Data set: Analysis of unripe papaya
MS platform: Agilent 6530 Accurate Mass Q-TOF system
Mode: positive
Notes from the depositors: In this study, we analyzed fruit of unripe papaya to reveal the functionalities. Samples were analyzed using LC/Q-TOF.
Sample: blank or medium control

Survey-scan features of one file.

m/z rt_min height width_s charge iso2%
182.981 0.20 4.2e3 23 - -
142.965 0.42 2.7e3 5 - -
182.981 0.54 4.5e3 21 - -
924.014 0.71 4.1e3 22 - -
121.051 0.75 3.5e4 23 1 -
922.010 0.76 1.2e5 23 1 -
157.966 0.78 2.9e3 18 - -
182.981 0.92 4.3e3 10 - -
182.979 0.97 3.6e3 3 - -
924.014 1.09 4.1e3 22 - -
122.053 1.09 2.9e3 22 - -
922.010 1.15 1.4e5 22 1 -
121.051 1.15 4.1e4 22 - -
922.010 1.53 1.4e5 22 1 3
121.051 1.53 3.8e4 22 - -
186.959 1.55 2.6e3 5 - -
84.960 1.59 7.7e3 6 - -
143.001 1.60 8.3e3 6 - -
125.986 1.60 9.0e3 6 - -
110.009 1.60 2.8e3 6 - -
104.009 1.62 4.8e3 10 - -
924.014 1.62 4.7e3 22 - -
145.035 1.62 4.1e3 10 - -
154.967 1.64 2.6e3 16 - -
132.003 1.65 6.9e3 11 - -
142.998 1.66 3.8e3 2 - -
162.050 1.66 2.7e3 10 - -
149.019 1.67 3.5e3 11 - -
182.982 1.70 4.2e3 52 - -
124.015 1.73 3.2e3 5 - -
164.046 1.73 8.2e3 6 - -
123.019 1.73 4.0e3 6 - -
106.005 1.73 7.1e3 6 - -
181.061 1.74 3.4e3 6 - -
147.031 1.74 1.5e4 6 - -
182.981 1.85 3.7e3 5 - -
131.930 1.89 4.8e3 7 - -
922.010 1.91 1.4e5 22 1 -
121.051 1.92 3.6e4 22 - -
114.982 1.94 2.6e3 22 - -
